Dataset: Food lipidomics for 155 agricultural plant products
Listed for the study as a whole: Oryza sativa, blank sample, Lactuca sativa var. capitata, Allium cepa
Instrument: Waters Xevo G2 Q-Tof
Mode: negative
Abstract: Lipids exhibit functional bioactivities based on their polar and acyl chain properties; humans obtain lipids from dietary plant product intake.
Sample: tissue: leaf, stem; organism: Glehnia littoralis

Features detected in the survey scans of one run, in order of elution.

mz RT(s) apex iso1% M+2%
146.967 785 3.6e2 - -
144.881 785 3.1e2 - -
174.954 785 8.4e2 - -
100.934 785 4.2e2 - -
304.908 785 2.6e2 - -
121.042 786 2.8e2 - -
221.843 786 6.1e2 - -
255.820 786 3.3e2 - -
130.041 788 2.9e2 - -
136.050 788 2.4e2 - -
187.856 788 2.3e2 - -
116.024 788 2.0e2 - -
221.844 789 4.2e2 - -
671.457 789 2.6e2 - -
182.834 789 2.7e2 - -
106.040 789 2.7e2 - -
162.842 790 3.0e2 - -
303.937 790 3.0e2 - -
162.837 790 3.6e2 - -
107.023 790 3.0e2 - -
187.866 790 2.7e2 - -
134.864 791 3.8e2 - -
144.878 791 3.4e2 - -
142.880 791 4.6e2 - -
148.049 792 2.7e2 - -
141.867 792 2.5e2 - -
318.712 792 2.2e2 - -
180.923 793 3.0e2 - -
174.953 793 5.1e2 - -
303.935 793 2.5e2 - -
324.715 793 3.0e2 - -
157.048 794 3.6e2 - -
195.813 794 3.2e2 - -
160.842 794 4.1e2 - -
187.858 794 6.8e2 - -
210.948 794 3.2e2 - -
106.042 795 2.1e2 - -
206.975 795 1.8e2 - -
123.054 795 3.1e2 - -
182.921 795 2.4e2 - -
188.969 795 2.5e2 - -
261.896 796 2.4e2 - -
142.882 796 2.4e2 - -
124.053 796 2.2e2 - -
137.009 796 1.9e2 - -
121.040 796 2.8e2 - -
160.839 797 4.2e2 - -
174.960 797 2.1e2 - -
278.732 797 2.0e2 - -
160.843 797 5.1e2 - -
324.711 797 3.2e2 - -
189.861 797 3.2e2 - -
305.930 797 2.6e2 - -
180.917 797 2.1e2 - -
106.041 798 3.7e2 - -
199.805 798 2.2e2 - -
303.936 798 2.8e2 - -
132.867 799 5.6e2 - -
299.863 799 2.1e2 - -
146.960 799 7.0e2 - -
261.893 799 2.7e2 - -
322.714 799 6.4e2 - -
162.839 799 5.6e2 - -
303.942 799 2.9e2 - -
148.054 800 3.5e2 - -
195.814 800 3.4e2 - -
182.918 800 2.4e2 - -
257.819 800 3.5e2 - -
255.819 800 2.2e2 - -
168.889 800 3.2e2 - -
671.458 801 2.1e2 - -
134.037 801 3.8e2 - -
322.718 802 4.7e2 - -
318.720 802 2.8e2 - -
324.715 802 2.1e2 - -
214.877 802 2.6e2 - -
142.886 802 1.8e2 - -
341.045 803 2.0e2 - -
142.879 803 3.4e2 - -
136.867 803 2.8e2 - -
695.461 803 2.0e2 - -
136.860 803 4.0e2 - -
180.926 804 3.9e2 - -
221.847 804 4.6e2 - -
276.738 804 2.5e2 - -
182.922 804 2.4e2 - -
132.870 805 4.6e2 - -
257.813 805 2.3e2 - -
144.884 805 2.4e2 - -
178.980 805 3.8e2 - -
100.931 805 2.3e2 - -
160.843 805 4.0e2 - -
121.041 805 3.2e2 - -
210.949 806 4.0e2 - -
174.953 806 2.3e2 - -
256.956 806 1.9e2 - -
142.881 807 2.2e2 - -
195.808 807 4.4e2 - -
136.863 807 4.1e2 - -
109.041 808 6.2e2 - -
143.865 808 2.3e2 - -
318.721 808 2.0e2 - -
174.957 808 3.1e2 - -
141.866 808 2.1e2 - -
320.715 808 4.2e2 - -
252.996 808 2.7e2 - -
324.713 808 2.1e2 - -
170.886 808 1.9e2 - -
219.845 808 8.3e2 - -
322.713 808 5.1e2 - -
182.925 808 4.5e2 - -
221.842 809 8.0e2 - -
214.881 809 2.2e2 - -
219.842 810 8.3e2 - -
137.009 810 1.9e2 - -
130.040 810 3.1e2 - -
206.971 811 2.5e2 - -
341.050 811 2.8e2 - -
134.037 811 2.1e2 - -
100.932 811 2.9e2 - -
106.044 811 2.2e2 - -
136.862 812 2.1e2 - -
182.921 812 6.7e2 - -
278.739 812 3.5e2 - -
255.823 812 2.2e2 - -
123.057 813 2.5e2 - -
197.806 813 7.4e2 - -
106.040 813 2.0e2 - -
174.960 813 3.5e2 - -
168.887 814 2.2e2 - -
136.052 814 2.7e2 - -
107.022 814 1.8e2 - -
136.861 814 3.6e2 - -
261.888 814 3.5e2 - -
214.879 814 2.4e2 - -
134.867 814 6.1e2 - -
191.023 814 4.0e2 - -
276.744 814 2.5e2 - -
221.844 815 5.1e2 - -
189.857 815 4.1e2 - -
322.714 815 3.9e2 - -
132.868 815 7.8e2 - -
210.949 816 5.0e2 - -
197.808 816 4.9e2 - -
178.977 816 2.7e2 - -
252.996 816 2.1e2 - -
171.065 816 4.0e2 - -
107.026 816 3.0e2 - -
144.880 816 2.8e2 - -
257.822 816 2.6e2 - -
322.709 816 6.5e2 - -
168.887 817 3.6e2 - -
276.736 817 3.2e2 - -
134.863 817 6.9e2 - -
189.858 817 2.8e2 - -
166.908 817 2.2e2 - -
276.733 818 3.0e2 - -
232.765 818 2.9e2 - -
322.717 818 6.0e2 - -
182.917 818 5.9e2 - -
142.885 818 2.2e2 - -
109.041 818 8.4e2 - -
136.863 818 3.4e2 - -
195.808 819 3.8e2 - -
276.747 819 2.9e2 - -
106.039 819 2.3e2 - -
187.870 819 2.3e2 - -
142.882 819 3.2e2 - -
189.859 819 2.8e2 - -
180.918 820 3.3e2 - -
210.947 820 2.8e2 - -
195.811 820 4.4e2 - -
168.891 820 2.6e2 - -
221.840 821 4.8e2 - -
303.940 821 2.5e2 - -
276.739 821 3.2e2 - -
109.045 821 3.0e2 - -
180.925 821 6.8e2 - -
109.038 821 5.7e2 - -
232.761 822 3.3e2 - -
137.013 822 2.8e2 - -
134.866 822 7.6e2 - -
122.895 822 3.8e2 - -
107.024 822 3.5e2 - -
141.870 822 2.1e2 - -
162.838 822 4.0e2 - -
197.809 822 3.9e2 - -
210.948 822 2.4e2 - -
189.857 823 3.7e2 - -
255.827 823 3.7e2 - -
143.863 824 4.0e2 - -
187.862 824 4.4e2 - -
182.921 825 3.6e2 - -
278.746 825 2.2e2 - -
132.866 825 4.5e2 - -
255.819 825 3.1e2 - -
276.736 825 2.5e2 - -
106.039 825 1.8e2 - -
121.043 825 2.3e2 - -
318.726 825 4.4e2 - -
178.976 825 2.9e2 - -
182.925 825 2.0e2 - -
133.043 826 2.8e2 - -
122.036 826 2.2e2 - -
197.807 826 4.6e2 - -
219.842 826 7.6e2 - -
130.046 826 1.9e2 - -
187.859 827 3.4e2 - -
182.922 827 2.6e2 - -
168.885 827 2.2e2 - -
160.839 827 2.0e2 - -
341.053 827 1.9e2 - -
197.811 827 5.6e2 - -
146.967 827 2.3e2 - -
206.973 827 2.3e2 - -
143.867 828 2.4e2 - -
276.742 828 2.2e2 - -
195.813 828 4.7e2 - -
142.882 828 4.2e2 - -
322.711 829 6.8e2 - -
121.039 829 3.8e2 - -
132.869 829 5.8e2 - -
320.715 830 5.3e2 - -
210.950 830 5.3e2 - -
146.937 830 2.4e2 - -
134.865 830 5.1e2 - -
197.803 830 3.3e2 - -
182.924 831 2.9e2 - -
219.849 831 8.0e2 - -
136.861 831 4.3e2 - -
125.876 831 4.3e2 - -
160.842 831 4.3e2 - -
324.709 831 2.0e2 - -
109.040 831 7.3e2 - -
106.042 831 2.9e2 - -
197.806 832 8.7e2 - -
255.825 832 2.5e2 - -
341.054 832 2.4e2 - -
318.719 832 2.1e2 - -
143.867 832 2.0e2 - -
189.855 832 4.6e2 - -
132.872 832 3.6e2 - -
278.740 832 2.1e2 - -
100.932 832 1.9e2 - -
121.041 833 2.0e2 - -
162.841 833 2.6e2 - -
199.804 833 2.3e2 - -
320.712 833 4.1e2 - -
206.974 833 4.0e2 - -
178.974 833 2.5e2 - -
125.875 834 6.4e2 - -
136.050 834 1.9e2 - -
144.880 834 3.6e2 - -
107.026 834 2.0e2 - -
167.878 834 7.2e2 - -
174.952 835 3.1e2 - -
320.716 835 7.1e2 - -
146.938 835 1.9e2 - -
106.042 835 2.6e2 - -
168.891 835 5.7e2 - -
180.925 835 2.7e2 - -
142.884 835 2.6e2 - -
136.867 836 3.5e2 - -
206.970 836 2.4e2 - -
182.920 836 4.4e2 - -
142.041 836 3.2e2 - -
299.867 836 4.3e2 - -
318.717 836 2.5e2 - -
195.811 837 7.6e2 - -
144.884 837 3.8e2 - -
303.944 837 2.8e2 - -
339.916 837 1.9e2 - -
278.735 837 1.9e2 - -
255.820 837 3.6e2 - -
197.808 837 7.4e2 - -
187.862 837 5.6e2 - -
134.037 837 2.4e2 - -
132.868 838 5.2e2 - -
136.866 838 2.5e2 - -
119.026 838 2.4e2 - -
210.949 838 6.2e2 - -
214.883 838 3.8e2 - -
199.800 838 3.0e2 - -
276.733 838 2.3e2 - -
280.736 838 2.0e2 - -
162.840 838 5.1e2 - -
263.892 838 2.6e2 - -
276.740 839 6.0e2 - -
189.855 839 3.1e2 - -
178.975 839 2.5e2 - -
299.866 839 2.4e2 - -
142.883 839 2.2e2 - -
320.717 839 5.5e2 - -
148.052 840 2.1e2 - -
136.861 840 2.3e2 - -
180.922 840 3.6e2 - -
143.868 840 2.3e2 - -
134.867 841 6.5e2 - -
221.845 841 6.5e2 - -
255.824 841 4.8e2 - -
121.042 841 2.6e2 - -
199.810 842 3.7e2 - -
206.974 842 4.2e2 - -
324.714 842 2.9e2 - -
263.891 842 2.3e2 - -
276.744 842 2.3e2 - -
142.877 842 2.7e2 - -
144.882 843 6.5e2 - -
182.922 843 2.4e2 - -
199.804 843 5.3e2 - -
259.814 843 2.7e2 - -
320.714 843 2.8e2 - -
125.874 844 2.9e2 - -
341.044 844 4.5e2 - -
121.042 844 2.6e2 - -
160.842 844 4.5e2 - -
322.715 844 3.3e2 - -
320.719 844 4.5e2 - -
116.025 844 2.5e2 - -
197.806 845 3.5e2 - -
148.053 845 2.2e2 - -
261.896 845 3.0e2 - -
142.882 845 2.9e2 - -
221.842 845 6.6e2 - -
123.058 845 2.4e2 - -
276.739 845 2.4e2 - -
180.844 846 7.3e2 - -
107.025 846 2.6e2 - -
180.926 846 3.4e2 - -
257.823 846 3.1e2 - -
197.809 846 8.5e2 - -
134.864 846 4.8e2 - -
122.896 847 2.8e2 - -
144.882 847 4.9e2 - -
178.978 847 2.8e2 - -
116.027 847 2.8e2 - -
322.717 847 5.5e2 - -
141.866 848 6.2e2 - -
191.022 848 2.1e2 - -
210.952 848 7.9e2 - -
252.993 848 2.1e2 - -
178.982 849 4.9e2 - -
162.837 849 2.9e2 - -
255.823 849 3.0e2 - -
121.039 849 2.2e2 - -
125.872 849 1.9e2 - -
299.867 850 5.7e2 - -
136.862 850 2.2e2 - -
168.884 850 4.6e2 - -
120.057 851 3.4e2 - -
206.975 851 2.6e2 - -
160.841 851 4.9e2 - -
189.858 851 2.7e2 - -
130.041 851 2.7e2 - -
174.959 852 2.1e2 - -
144.881 852 1.9e2 - -
132.868 852 5.1e2 - -
206.971 852 4.6e2 - -
197.805 852 4.2e2 - -
341.052 852 4.2e2 - -
199.806 852 3.5e2 - -
111.009 852 2.8e2 - -
195.808 853 6.2e2 - -
189.862 853 3.4e2 - -
160.845 853 3.5e2 - -
180.928 853 2.9e2 - -
107.030 853 2.7e2 - -
324.716 853 3.9e2 - -
261.898 853 1.8e2 - -
144.884 854 6.6e2 - -
320.726 854 3.8e2 - -
257.819 854 3.7e2 - -
134.863 854 5.9e2 - -
144.924 854 6.4e2 - -
182.915 854 5.1e2 - -
187.861 854 4.0e2 - -
210.950 855 6.6e2 - -
168.886 855 2.6e2 - -
132.869 855 4.9e2 - -
141.865 855 2.8e2 - -
134.037 855 2.6e2 - -
180.923 855 2.0e2 - -
123.054 855 1.8e2 - -
137.010 855 3.7e2 - -
263.892 855 3.5e2 - -
299.873 855 2.3e2 - -
256.953 855 2.0e2 - -
162.839 856 2.7e2 - -
259.816 856 2.3e2 - -
182.954 856 1.9e2 - -
109.041 856 8.5e2 - -
221.843 856 7.0e2 - -
197.808 856 5.9e2 - -
195.814 856 4.3e2 - -
142.882 856 3.2e2 - -
100.932 857 3.0e2 - -
341.050 857 3.0e2 - -
182.921 857 2.7e2 - -
189.857 858 3.2e2 - -
162.839 858 6.0e2 - -
